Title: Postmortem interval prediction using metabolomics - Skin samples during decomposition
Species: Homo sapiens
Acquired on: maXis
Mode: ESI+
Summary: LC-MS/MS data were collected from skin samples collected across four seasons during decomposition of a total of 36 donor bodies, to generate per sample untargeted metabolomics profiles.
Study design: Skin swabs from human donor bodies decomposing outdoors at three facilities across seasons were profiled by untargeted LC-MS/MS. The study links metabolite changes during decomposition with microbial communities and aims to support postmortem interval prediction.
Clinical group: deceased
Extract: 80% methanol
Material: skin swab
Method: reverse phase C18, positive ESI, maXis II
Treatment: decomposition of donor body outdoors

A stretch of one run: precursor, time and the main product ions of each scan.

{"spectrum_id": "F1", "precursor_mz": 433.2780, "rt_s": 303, "ms2": [[94.0329,35],[137.0445,269],[181.0836,36],[189.1104,38],[195.0997,33],[227.1309,56],[261.1111,41],[261.2327,32],[287.1841,34],[295.2275,51],[329.1708,33],[415.2664,52],[431.1823,43],[433.2797,1000]]}

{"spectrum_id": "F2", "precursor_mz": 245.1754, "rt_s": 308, "ms2": [[105.0339,213],[109.0994,346],[111.0434,209],[124.0873,280],[125.0803,246],[146.0529,232],[146.1055,228],[152.1055,232],[163.0912,341],[171.1030,341],[183.0251,228],[189.1061,1000],[190.1128,299],[227.0385,261]]}

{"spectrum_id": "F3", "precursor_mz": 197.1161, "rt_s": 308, "ms2": [[81.0307,500],[94.0701,650],[95.0829,690],[98.0323,570],[99.0795,640],[119.0845,530],[127.1006,510],[133.0436,620],[135.0757,520],[160.1228,490],[161.1351,1000],[169.1086,810],[179.1231,490],[179.1424,890]]}

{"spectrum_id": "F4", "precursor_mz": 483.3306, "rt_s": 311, "ms2": [[170.0927,313],[172.1234,318],[189.1118,1000],[213.1501,372],[277.2054,321],[292.2041,295],[293.2030,540],[295.2244,792],[365.2325,344],[464.3015,356],[480.2621,433],[481.2945,550],[481.3227,519],[481.3679,402]]}

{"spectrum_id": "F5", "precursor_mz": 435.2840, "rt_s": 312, "ms2": [[121.0394,257],[274.1505,366],[277.1964,243],[277.2213,338],[279.2316,330],[293.2121,304],[295.2291,395],[333.1347,435],[417.2761,345],[433.1812,301],[433.2269,275],[433.2693,280],[433.3448,421],[435.2775,1000]]}

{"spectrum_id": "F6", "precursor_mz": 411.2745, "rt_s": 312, "ms2": [[93.0693,52],[141.1249,47],[148.0623,64],[167.1495,36],[222.1339,40],[263.2380,42],[265.2296,35],[319.2010,37],[337.2025,36],[394.2128,51],[394.2763,44],[409.1731,44],[409.2559,192],[411.2686,1000]]}

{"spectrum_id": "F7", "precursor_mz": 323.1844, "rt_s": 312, "ms2": [[105.0720,275],[140.1125,241],[152.1095,224],[193.0883,254],[220.1254,264],[236.1302,237],[260.2001,247],[304.1867,505],[305.2469,376],[306.1935,295],[306.2419,471],[307.1757,227],[307.2106,468],[323.1856,1000]]}

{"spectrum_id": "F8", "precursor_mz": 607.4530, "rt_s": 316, "ms2": [[177.1266,49],[179.1390,43],[189.1120,57],[195.1354,237],[213.1495,148],[259.2071,57],[277.2116,523],[278.2184,92],[279.2285,209],[295.2249,1000],[296.2310,165],[297.2374,153],[417.3334,78],[489.3457,98]]}

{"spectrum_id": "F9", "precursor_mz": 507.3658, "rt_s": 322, "ms2": [[159.1183,208],[184.0740,1000],[195.1407,247],[213.1515,163],[235.2093,171],[277.2130,735],[278.2203,195],[279.2351,229],[295.1929,199],[295.2256,694],[296.2310,246],[335.2201,205],[489.3578,453],[505.3341,306]]}

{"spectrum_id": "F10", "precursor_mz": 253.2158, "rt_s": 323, "ms2": [[95.0842,146],[111.1154,253],[113.0978,124],[123.0810,130],[137.0882,151],[139.1105,134],[147.1126,216],[175.1455,143],[179.1462,261],[193.1962,295],[217.1967,914],[235.1502,161],[235.2072,1000],[236.2037,145]]}

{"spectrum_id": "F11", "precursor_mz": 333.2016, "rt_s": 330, "ms2": [[105.0351,28],[149.0316,39],[149.0595,328],[150.0621,54],[151.0616,13],[279.2315,31],[297.2060,18],[315.1186,23],[333.2008,1000]]}

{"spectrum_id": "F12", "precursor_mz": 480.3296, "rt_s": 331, "ms2": [[109.1047,29],[172.1306,81],[262.2141,30],[282.1990,38],[290.2141,31],[293.1988,35],[308.2202,64],[310.2310,38],[352.2507,41],[462.3119,51],[463.3282,41],[464.3367,30],[478.3178,50],[480.3293,1000]]}

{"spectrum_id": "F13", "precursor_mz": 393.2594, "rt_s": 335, "ms2": [[152.0776,46],[179.0390,38],[189.1105,60],[197.0815,45],[200.1324,40],[209.1528,42],[233.0780,39],[276.1999,40],[277.2088,64],[303.2116,50],[349.2149,43],[359.2161,70],[391.2425,297],[393.2616,1000]]}

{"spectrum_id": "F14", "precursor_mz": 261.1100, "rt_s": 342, "ms2": [[95.0826,58],[111.0809,19],[119.0841,17],[121.0898,19],[139.0801,19],[155.1204,19],[161.1230,16],[187.1294,14],[189.1329,15],[203.1315,20],[243.2056,19],[245.2097,14],[259.2074,16],[261.1090,1000]]}

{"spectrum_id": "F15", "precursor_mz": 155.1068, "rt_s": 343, "ms2": [[93.0698,102],[95.0595,102],[95.0834,106],[109.0838,222],[109.1010,336],[137.0658,106],[137.0909,63],[138.0992,102],[155.1040,1000]]}

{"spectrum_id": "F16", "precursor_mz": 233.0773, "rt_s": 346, "ms2": [[123.0952,38],[135.1181,43],[149.1350,10],[151.0687,42],[163.1362,43],[175.0907,23],[177.0297,37],[179.0026,41],[205.2004,33],[206.1597,28],[213.0765,59],[215.1798,67],[233.0799,1000]]}

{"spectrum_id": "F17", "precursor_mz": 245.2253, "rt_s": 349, "ms2": [[107.0901,54],[111.1228,61],[119.0816,72],[123.1181,54],[124.0894,45],[133.0969,41],[161.1314,66],[163.1422,65],[177.1586,45],[189.1081,49],[189.1582,46],[191.1053,49],[193.0778,46],[245.2263,1000]]}

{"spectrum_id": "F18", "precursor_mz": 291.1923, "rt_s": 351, "ms2": [[97.0617,6],[99.0815,6],[179.1428,5],[223.1383,8],[235.0826,5],[247.2026,8],[275.1946,22],[289.1795,6],[291.1917,1000]]}

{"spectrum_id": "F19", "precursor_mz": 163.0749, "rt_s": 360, "ms2": [[91.0612,106],[93.0690,99],[105.0362,403],[106.0371,90],[163.0730,1000]]}

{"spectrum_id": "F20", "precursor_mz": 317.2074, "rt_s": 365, "ms2": [[95.0854,11],[105.0354,34],[125.1351,11],[126.0640,16],[127.1000,12],[148.0617,13],[149.0610,224],[150.0624,121],[151.0668,25],[151.1011,12],[153.1211,11],[243.1284,15],[263.1959,13],[317.2066,1000]]}

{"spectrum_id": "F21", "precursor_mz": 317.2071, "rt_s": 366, "ms2": [[105.0390,13],[135.1077,9],[149.0602,154],[150.0606,54],[162.0996,10],[165.1005,10],[183.1379,14],[189.0552,10],[195.1457,8],[197.1494,11],[245.2304,12],[263.2197,8],[301.1662,7],[317.2070,1000]]}

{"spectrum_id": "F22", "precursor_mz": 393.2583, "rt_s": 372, "ms2": [[81.0682,13],[85.0632,10],[109.1063,11],[132.1005,24],[182.0833,10],[193.1240,11],[285.1867,12],[300.2276,14],[305.1773,25],[339.2466,11],[348.3238,12],[353.1599,14],[391.2364,13],[393.2589,1000]]}

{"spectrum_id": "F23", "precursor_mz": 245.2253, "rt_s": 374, "ms2": [[97.0678,102],[97.1027,75],[105.0592,98],[119.0831,106],[124.0739,66],[133.0975,80],[145.0837,70],[147.1192,78],[161.1214,96],[161.1418,121],[175.1487,199],[188.0803,81],[218.1721,86],[245.2220,1000]]}

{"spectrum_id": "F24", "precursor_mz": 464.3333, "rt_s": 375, "ms2": [[95.0820,75],[187.1349,285],[245.2280,88],[263.2347,200],[275.1978,235],[277.2002,115],[281.2488,141],[293.2144,222],[335.2077,81],[351.2874,83],[431.3531,125],[449.3557,330],[462.3042,82],[464.3337,1000]]}

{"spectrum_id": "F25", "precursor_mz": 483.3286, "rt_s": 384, "ms2": [[171.1023,229],[179.1403,188],[189.1129,1000],[195.1399,309],[275.2034,200],[277.2087,348],[278.2196,176],[279.2297,265],[293.2094,335],[295.2269,254],[297.2429,242],[365.2295,208],[463.3421,200],[481.2836,184]]}

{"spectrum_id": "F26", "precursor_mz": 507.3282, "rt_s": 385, "ms2": [[111.0839,13],[211.0978,41],[251.1342,14],[277.2116,28],[279.2101,15],[279.2327,20],[294.2549,13],[319.2245,151],[320.2303,37],[333.2048,13],[421.2049,22],[505.3091,190],[505.3976,18],[507.3262,1000]]}

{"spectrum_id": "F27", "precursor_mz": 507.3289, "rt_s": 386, "ms2": [[211.0939,47],[277.2172,9],[295.2186,8],[317.2096,13],[319.2228,180],[320.2256,40],[335.2154,8],[337.2721,8],[504.2805,8],[505.2118,10],[505.2510,8],[505.3105,50],[507.3258,1000]]}

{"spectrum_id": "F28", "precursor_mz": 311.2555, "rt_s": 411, "ms2": [[135.1183,65],[139.1298,63],[175.0692,53],[177.1569,48],[195.1416,87],[199.2077,61],[265.2220,63],[275.1877,49],[291.1964,49],[292.2655,68],[293.1465,66],[293.2188,188],[309.2129,75],[311.2540,1000]]}

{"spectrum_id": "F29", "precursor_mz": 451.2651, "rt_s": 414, "ms2": [[111.0814,130],[168.0584,142],[243.2136,203],[261.2227,169],[263.1283,128],[277.2225,158],[279.2263,136],[281.2471,120],[431.2915,164],[432.3302,134],[433.3255,194],[449.2571,247],[449.3309,372],[451.2655,1000]]}

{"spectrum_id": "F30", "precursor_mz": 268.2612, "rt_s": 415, "ms2": [[81.0717,64],[95.0884,108],[97.1005,74],[113.0634,75],[142.0936,73],[170.1528,82],[177.0252,62],[195.1566,67],[233.1998,62],[233.2174,87],[249.1825,97],[251.1907,62],[251.2382,117],[268.2598,1000]]}

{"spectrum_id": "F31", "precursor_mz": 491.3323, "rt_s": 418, "ms2": [[195.1019,42],[211.0916,97],[251.1123,19],[279.2334,27],[297.2174,16],[317.2146,18],[319.2242,227],[320.2237,18],[349.2289,27],[473.3659,17],[475.3278,18],[488.3625,90],[489.3164,151],[491.3319,1000]]}

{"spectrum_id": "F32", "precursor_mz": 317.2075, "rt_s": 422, "ms2": [[105.0370,85],[139.1074,47],[149.0601,795],[150.0572,84],[201.1387,60],[245.2281,39],[277.2110,38],[284.2006,41],[301.2063,42],[315.1774,56],[317.2054,1000]]}

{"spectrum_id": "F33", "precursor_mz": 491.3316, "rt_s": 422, "ms2": [[97.0958,106],[137.0963,129],[211.0906,120],[211.1129,121],[277.2082,123],[279.2319,109],[317.2085,136],[319.2189,214],[374.2670,115],[488.3652,225],[489.2638,111],[489.3206,565],[489.3573,241],[491.3287,1000]]}

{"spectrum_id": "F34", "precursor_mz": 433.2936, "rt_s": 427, "ms2": [[139.0922,146],[153.0518,418],[227.0741,136],[233.0823,147],[239.1459,166],[269.2285,223],[280.2416,129],[283.2364,171],[415.3139,215],[416.3159,153],[417.3275,193],[431.2242,138],[431.3154,1000],[431.3612,263]]}

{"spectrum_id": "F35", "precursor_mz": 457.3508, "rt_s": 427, "ms2": [[182.1054,59],[213.1155,51],[233.1125,45],[237.1648,50],[281.2469,47],[299.2625,57],[377.3536,48],[437.3354,154],[438.3069,48],[439.2887,46],[455.2975,85],[455.3306,92],[455.3815,101],[457.3468,1000]]}

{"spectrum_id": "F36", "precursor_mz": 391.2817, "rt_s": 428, "ms2": [[107.0574,41],[123.0791,43],[156.0414,52],[195.1272,111],[239.2135,39],[241.2449,39],[245.1254,48],[246.1484,48],[263.1926,37],[266.1931,59],[293.2064,39],[333.1766,50],[389.2463,63],[391.2817,1000]]}

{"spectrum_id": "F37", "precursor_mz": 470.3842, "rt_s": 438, "ms2": [[95.0865,90],[154.1260,127],[155.1105,78],[188.1260,97],[189.1297,69],[277.2130,87],[279.2253,65],[280.2689,136],[281.2550,69],[295.2076,93],[296.2227,99],[298.2724,1000],[299.2758,179],[339.2850,79]]}

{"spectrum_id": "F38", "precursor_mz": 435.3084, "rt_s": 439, "ms2": [[107.0778,17],[133.0842,20],[249.2274,24],[251.2334,17],[263.2312,23],[277.1690,17],[277.2117,21],[295.1840,19],[303.2281,24],[319.2250,137],[419.3479,54],[433.2202,21],[433.3050,60],[435.3064,1000]]}

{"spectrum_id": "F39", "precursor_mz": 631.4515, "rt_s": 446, "ms2": [[231.1857,57],[277.2146,59],[319.2281,145],[320.2289,56],[333.1830,56],[333.2396,148],[335.1543,60],[335.1781,66],[335.2092,172],[337.1023,233],[353.2169,62],[354.2764,57],[629.4297,389],[631.4515,1000]]}

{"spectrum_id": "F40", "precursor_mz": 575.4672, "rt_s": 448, "ms2": [[180.9852,375],[234.9957,236],[261.1012,211],[262.9986,648],[263.2378,474],[277.2119,593],[293.2110,1000],[295.2194,286],[319.0551,210],[337.0788,267],[337.1042,447],[365.1311,478],[505.2693,195],[573.4524,444]]}

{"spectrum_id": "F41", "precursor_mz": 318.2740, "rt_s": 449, "ms2": [[149.0596,52],[173.1197,61],[177.1205,70],[185.1173,39],[210.1270,25],[273.2656,57],[281.1749,65],[283.2457,26],[301.2077,47],[303.2143,52],[318.2742,1000]]}

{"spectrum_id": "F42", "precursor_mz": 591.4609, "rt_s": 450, "ms2": [[117.0955,145],[123.1150,210],[169.1234,245],[189.1215,155],[233.2307,191],[241.1935,171],[275.1993,156],[277.2169,712],[279.2321,812],[293.1981,181],[295.2260,1000],[296.2366,180],[296.2948,333],[297.2430,263]]}

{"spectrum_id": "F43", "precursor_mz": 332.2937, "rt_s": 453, "ms2": [[105.0345,101],[105.0710,242],[122.0844,161],[149.0574,536],[150.0638,87],[187.1028,109],[189.1393,79],[190.7874,81],[203.0650,105],[239.2122,79],[292.0530,83],[303.2214,147],[330.2606,81],[332.2887,1000]]}

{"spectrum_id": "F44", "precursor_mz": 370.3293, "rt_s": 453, "ms2": [[86.0929,501],[132.1012,1000],[155.1496,113],[177.1516,89],[223.1417,86],[239.2317,92],[309.2660,119],[324.2574,128],[324.3144,278],[325.3223,151],[351.2543,86],[352.3214,183],[353.2946,90],[368.2629,121]]}

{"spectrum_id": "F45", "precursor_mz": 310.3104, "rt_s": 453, "ms2": [[99.0774,90],[107.0796,88],[125.0948,101],[177.1197,125],[221.1178,84],[247.1989,90],[255.2333,99],[265.2335,84],[275.1989,133],[279.2247,83],[291.1734,100],[292.1914,90],[293.1906,253],[310.3075,1000]]}

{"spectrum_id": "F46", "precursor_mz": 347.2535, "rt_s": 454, "ms2": [[95.0861,30],[155.0973,44],[156.1027,52],[156.1197,39],[163.0726,39],[163.1130,36],[164.0719,23],[165.1218,37],[197.1172,28],[225.0891,28],[231.0953,20],[292.2094,21],[327.3020,31],[347.2500,1000]]}

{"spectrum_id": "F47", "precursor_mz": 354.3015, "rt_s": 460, "ms2": [[91.0575,124],[95.0917,100],[107.0831,105],[183.1123,108],[188.0628,133],[209.1363,103],[280.2400,170],[280.2663,152],[312.2845,343],[313.2844,145],[322.2723,121],[331.3023,142],[352.3201,107],[354.3049,1000]]}

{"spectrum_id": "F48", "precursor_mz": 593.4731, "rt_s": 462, "ms2": [[189.0946,196],[189.1132,210],[263.2375,193],[277.2152,894],[278.2191,273],[279.2287,587],[281.2487,215],[293.2086,293],[295.2248,1000],[295.2685,176],[296.2285,184],[297.2231,223],[591.3832,325],[591.4631,212]]}

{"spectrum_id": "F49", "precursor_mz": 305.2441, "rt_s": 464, "ms2": [[89.0247,137],[95.0832,193],[145.0869,127],[147.1223,180],[164.1105,173],[174.0870,131],[211.2072,203],[244.1551,118],[261.2251,98],[289.1781,137],[303.1338,177],[303.3053,147],[305.2400,1000]]}

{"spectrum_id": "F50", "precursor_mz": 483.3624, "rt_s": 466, "ms2": [[97.1014,63],[107.0742,66],[111.0702,58],[155.0990,65],[168.1361,487],[171.0988,61],[189.1104,128],[202.1445,195],[227.1310,165],[339.2859,66],[366.2896,160],[367.2870,78],[481.3551,182],[483.3668,1000]]}

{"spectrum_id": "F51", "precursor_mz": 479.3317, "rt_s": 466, "ms2": [[91.0481,109],[168.1370,503],[169.1628,117],[183.1369,206],[193.1183,151],[195.0939,137],[202.1415,171],[307.2357,109],[366.3028,232],[476.3157,112],[477.2716,112],[477.3220,272],[477.3732,142],[479.3314,1000]]}

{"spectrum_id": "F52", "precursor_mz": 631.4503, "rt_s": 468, "ms2": [[109.1022,17],[195.0934,14],[297.2351,17],[319.2202,101],[320.2276,31],[321.2314,14],[333.2014,22],[335.2194,122],[336.2194,25],[337.1039,20],[337.2672,16],[628.4163,35],[629.4338,213],[631.4500,1000]]}

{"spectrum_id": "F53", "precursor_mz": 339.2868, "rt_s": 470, "ms2": [[97.1001,51],[111.1139,59],[133.0996,56],[161.1362,49],[163.1491,48],[179.1780,52],[245.2200,161],[263.2290,95],[264.2332,60],[279.2397,44],[337.1024,1000],[337.2737,112],[337.3106,150],[339.2858,120]]}

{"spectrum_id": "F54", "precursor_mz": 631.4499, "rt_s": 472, "ms2": [[315.2878,95],[317.1977,77],[319.2239,228],[321.2397,96],[333.1868,75],[335.2165,174],[336.2224,75],[337.1149,65],[337.2395,62],[337.2731,85],[615.5135,70],[629.3477,97],[629.4332,371],[631.4532,1000]]}

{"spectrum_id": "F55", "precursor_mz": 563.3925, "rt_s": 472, "ms2": [[95.0877,92],[161.0913,70],[251.1925,56],[265.2488,81],[277.2219,63],[283.2610,175],[295.2208,73],[319.2285,59],[335.2089,55],[337.2702,58],[473.3756,58],[529.3810,61],[561.4215,125],[563.3959,1000]]}

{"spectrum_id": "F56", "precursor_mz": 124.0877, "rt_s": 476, "ms2": [[123.0991,138],[124.0859,1000]]}

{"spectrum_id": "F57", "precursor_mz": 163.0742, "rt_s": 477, "ms2": [[105.0347,1000],[107.0856,490]]}

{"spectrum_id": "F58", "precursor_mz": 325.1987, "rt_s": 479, "ms2": [[81.0663,81],[105.0744,91],[147.0967,78],[158.0929,71],[182.1435,75],[183.0852,78],[195.1712,74],[265.2487,335],[266.2597,100],[269.1844,76],[309.1812,71],[323.2361,88],[323.2944,199],[325.1978,1000]]}

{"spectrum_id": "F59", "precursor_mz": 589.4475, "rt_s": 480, "ms2": [[191.1073,78],[255.0092,66],[277.2173,180],[291.1905,108],[293.1963,83],[295.1839,107],[297.2348,126],[319.2237,121],[335.1990,80],[335.2186,106],[586.4581,70],[587.4247,84],[587.4664,83],[589.4430,1000]]}

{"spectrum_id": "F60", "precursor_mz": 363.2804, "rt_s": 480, "ms2": [[105.0157,80],[106.0385,90],[125.0632,86],[151.1053,116],[163.0798,90],[164.0801,206],[172.1307,110],[186.9878,90],[202.1508,76],[243.0924,141],[285.2278,104],[361.2323,65],[361.2763,549],[363.2855,1000]]}

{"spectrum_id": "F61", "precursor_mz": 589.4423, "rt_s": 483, "ms2": [[133.0754,71],[171.0940,95],[192.1392,64],[245.1918,70],[275.2014,92],[291.1929,362],[293.2095,182],[297.2448,71],[320.2187,64],[497.4430,99],[586.4133,86],[587.3590,70],[587.4249,310],[589.4456,1000]]}

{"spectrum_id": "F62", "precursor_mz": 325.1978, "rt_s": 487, "ms2": [[100.0712,109],[122.9340,92],[153.1656,89],[179.1076,112],[181.0658,89],[189.1190,57],[207.1594,80],[226.1867,67],[255.2080,69],[265.2622,149],[278.2224,60],[283.2697,70],[322.2872,64],[325.1966,1000]]}

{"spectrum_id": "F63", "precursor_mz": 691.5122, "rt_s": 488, "ms2": [[117.0882,41],[277.2272,24],[337.1039,31],[337.2386,27],[339.2874,31],[357.2053,26],[393.2628,35],[394.2632,38],[409.2334,31],[409.2506,34],[409.2740,46],[688.4835,133],[689.4905,216],[691.5120,1000]]}

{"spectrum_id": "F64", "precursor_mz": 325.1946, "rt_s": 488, "ms2": [[89.0683,257],[121.0920,211],[139.1134,169],[154.1258,228],[160.1295,173],[247.2586,211],[267.2644,211],[268.2727,186],[285.2475,489],[285.2761,1000],[286.2203,198],[289.1801,173],[303.2842,350],[309.1823,249]]}

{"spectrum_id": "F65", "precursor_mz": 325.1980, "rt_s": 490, "ms2": [[95.0857,139],[125.0974,77],[243.2281,84],[256.2576,369],[257.2729,76],[267.2636,174],[285.2376,125],[285.2786,457],[286.2714,76],[303.2706,77],[304.2994,114],[307.2646,84],[323.1514,98],[325.2005,1000]]}

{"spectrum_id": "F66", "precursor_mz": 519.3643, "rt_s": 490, "ms2": [[131.0790,335],[177.1189,394],[191.1403,368],[197.1716,258],[247.1751,581],[249.1429,329],[261.1071,310],[293.2259,310],[321.1552,361],[348.2710,342],[474.3749,387],[503.3330,355],[517.3102,1000],[517.3480,787]]}

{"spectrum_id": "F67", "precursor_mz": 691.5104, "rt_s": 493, "ms2": [[184.0586,51],[263.2431,63],[337.1090,231],[365.1436,95],[375.2392,53],[393.2327,65],[408.3035,61],[409.2047,58],[409.2591,112],[564.3257,67],[688.4228,54],[688.4764,75],[689.4969,417],[691.5057,1000]]}

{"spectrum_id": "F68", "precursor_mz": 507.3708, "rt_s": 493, "ms2": [[107.0833,32],[119.0649,34],[163.1112,36],[170.1219,37],[173.1234,42],[222.0982,36],[229.1557,31],[294.2204,40],[319.2301,63],[343.2615,35],[491.3585,51],[504.3690,40],[505.3568,47],[507.3640,1000]]}

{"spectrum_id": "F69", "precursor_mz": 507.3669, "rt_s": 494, "ms2": [[93.0723,42],[109.1022,92],[147.0852,46],[155.0751,48],[182.1226,59],[195.0942,46],[229.1327,44],[252.1377,52],[263.1245,48],[297.2506,57],[313.2750,51],[323.2563,56],[505.3402,73],[507.3630,1000]]}

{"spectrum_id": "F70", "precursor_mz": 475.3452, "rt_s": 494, "ms2": [[100.0853,148],[107.0910,127],[195.0979,138],[207.0920,111],[207.1676,113],[215.1729,111],[303.2273,1000],[304.2410,144],[304.2577,136],[332.2649,161],[409.3568,125],[455.3500,104],[473.3276,121],[475.3439,547]]}

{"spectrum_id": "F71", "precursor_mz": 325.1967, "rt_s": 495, "ms2": [[111.0882,73],[247.2376,79],[256.2168,108],[256.2671,343],[261.2426,35],[266.7233,42],[285.2513,112],[297.1035,119],[310.1684,57],[323.2366,112],[323.2937,57],[325.1980,1000]]}

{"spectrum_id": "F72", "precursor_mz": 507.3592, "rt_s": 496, "ms2": [[126.0433,98],[153.1179,62],[175.1121,74],[211.1414,58],[213.2097,68],[251.2513,64],[278.2101,68],[279.2298,87],[300.2031,60],[407.2299,80],[491.3516,75],[492.3711,64],[505.3438,119],[507.3637,1000]]}

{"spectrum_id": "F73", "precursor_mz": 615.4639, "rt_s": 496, "ms2": [[95.0876,109],[157.1013,68],[176.1521,89],[179.1406,71],[299.2661,75],[317.2040,248],[318.2104,93],[319.1743,134],[319.2129,179],[321.2344,79],[335.2236,79],[349.2553,70],[613.4499,588],[615.4556,1000]]}

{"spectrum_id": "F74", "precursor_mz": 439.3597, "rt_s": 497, "ms2": [[123.1155,701],[141.0780,690],[165.1302,598],[176.1522,609],[185.1261,701],[186.1499,1000],[205.1624,908],[207.1757,725],[239.2324,747],[287.2021,759],[297.2397,747],[437.2515,897],[437.3268,966],[437.3675,977]]}

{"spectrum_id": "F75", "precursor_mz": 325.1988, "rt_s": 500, "ms2": [[98.1012,662],[124.0832,735],[137.1099,518],[163.1556,735],[191.1861,470],[193.1196,542],[233.1858,482],[269.1424,638],[290.2858,1000],[307.1845,638]]}

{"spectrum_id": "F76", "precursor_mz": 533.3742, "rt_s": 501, "ms2": [[97.0630,90],[107.0789,100],[196.0964,65],[200.1722,79],[246.1638,76],[277.2134,180],[282.2744,142],[323.2897,67],[339.2895,98],[379.2777,110],[393.2656,91],[476.3928,66],[531.3879,232],[533.3760,1000]]}

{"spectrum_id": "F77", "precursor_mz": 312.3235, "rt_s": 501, "ms2": [[121.0671,63],[130.1204,53],[149.0570,35],[153.0869,70],[173.1333,33],[197.1111,36],[256.2641,41],[259.1985,38],[275.1950,59],[279.2274,38],[293.2116,102],[294.1281,34],[310.3120,46],[312.3200,1000]]}

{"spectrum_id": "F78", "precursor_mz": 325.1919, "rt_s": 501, "ms2": [[85.0914,95],[107.0858,107],[113.0930,108],[129.0819,95],[139.1123,188],[177.1401,88],[185.1533,98],[214.1587,81],[227.2007,95],[241.2078,122],[284.2834,103],[305.2438,117],[309.2980,122],[325.1914,1000]]}

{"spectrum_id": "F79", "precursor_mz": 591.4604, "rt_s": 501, "ms2": [[277.2135,375],[279.2295,233],[293.2125,121],[295.1798,141],[295.2272,619],[296.2444,114],[297.2264,138],[297.2484,162],[306.2018,421],[307.2094,137],[335.2154,270],[588.4450,122],[589.4411,522],[591.4557,1000]]}

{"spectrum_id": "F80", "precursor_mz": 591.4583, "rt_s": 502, "ms2": [[125.0942,177],[189.1102,151],[277.1404,167],[277.2194,309],[279.2273,290],[295.2239,291],[298.2597,133],[306.1961,365],[307.2057,147],[335.2208,344],[588.4235,142],[588.4694,137],[589.4517,527],[591.4639,1000]]}

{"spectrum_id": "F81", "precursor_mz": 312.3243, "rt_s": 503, "ms2": [[125.0738,112],[174.1299,79],[191.1433,101],[214.1834,70],[263.2270,79],[265.2052,172],[292.2028,138],[293.1655,68],[293.2107,213],[294.2059,138],[294.2873,97],[295.2213,121],[310.3213,62],[312.3275,1000]]}

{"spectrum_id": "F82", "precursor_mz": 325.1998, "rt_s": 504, "ms2": [[113.0891,98],[207.0927,92],[231.1717,144],[247.2498,132],[251.2001,158],[267.1270,124],[289.1790,98],[305.2502,115],[323.1456,155],[325.2025,1000]]}

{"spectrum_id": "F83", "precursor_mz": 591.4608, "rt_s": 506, "ms2": [[183.1272,200],[189.1119,296],[277.2076,812],[279.2290,846],[293.2078,179],[295.2268,569],[296.2212,221],[297.2407,803],[306.1929,234],[310.3135,172],[335.2105,209],[589.3684,180],[589.4442,1000],[591.4673,447]]}

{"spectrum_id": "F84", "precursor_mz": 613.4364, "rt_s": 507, "ms2": [[167.1408,107],[173.1034,64],[261.2210,96],[277.2147,254],[279.2304,229],[295.2217,215],[297.2345,398],[298.2489,174],[313.2592,64],[317.1943,112],[319.2222,1000],[320.2279,131],[335.2190,162],[392.1674,67]]}

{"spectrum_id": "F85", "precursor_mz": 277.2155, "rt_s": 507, "ms2": [[91.0508,862],[95.0781,937],[106.0772,762],[127.0777,550],[141.0922,1000],[149.1204,625],[161.1321,162],[171.0977,512],[179.0974,450],[234.1390,425],[241.1833,500],[249.2200,387],[259.2103,287],[261.2298,525]]}

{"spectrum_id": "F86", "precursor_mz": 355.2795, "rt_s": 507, "ms2": [[125.1281,95],[151.1523,97],[189.1599,105],[222.0431,68],[272.1845,74],[279.2455,58],[279.9435,60],[280.2137,77],[310.8402,68],[315.1675,71],[337.2567,73],[353.1825,113],[353.3484,86],[355.2796,1000]]}

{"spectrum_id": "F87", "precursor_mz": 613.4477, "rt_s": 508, "ms2": [[189.1156,88],[251.2401,80],[277.2222,233],[279.2311,116],[294.1981,104],[295.2299,209],[296.2092,75],[297.2375,256],[317.2120,139],[319.2234,606],[320.2252,106],[427.3632,90],[611.4749,78],[613.4467,1000]]}

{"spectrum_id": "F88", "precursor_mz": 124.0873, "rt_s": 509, "ms2": [[124.0400,146],[124.0895,1000],[124.3959,49],[124.4905,29]]}

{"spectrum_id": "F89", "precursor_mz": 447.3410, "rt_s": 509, "ms2": [[165.0959,376],[167.0732,209],[203.0961,170],[213.1258,158],[231.1342,232],[245.1547,154],[315.0946,291],[399.3789,135],[427.3636,207],[428.3532,145],[445.2273,381],[445.3080,282],[445.3608,1000],[447.3353,901]]}

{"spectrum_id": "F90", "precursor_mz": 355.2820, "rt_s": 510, "ms2": [[90.0583,107],[137.1316,127],[222.0688,68],[223.1070,153],[237.2170,148],[247.2376,63],[263.2082,41],[283.2628,144],[338.2178,83],[338.3497,87],[353.3279,199],[355.2792,1000]]}

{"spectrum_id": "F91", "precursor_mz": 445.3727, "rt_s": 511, "ms2": [[165.0881,149],[167.0762,145],[171.1192,239],[177.0812,111],[189.1209,125],[202.0981,108],[203.1070,148],[232.1326,214],[249.1491,104],[315.0976,117],[427.3541,313],[428.3640,120],[443.3438,172],[445.3673,1000]]}
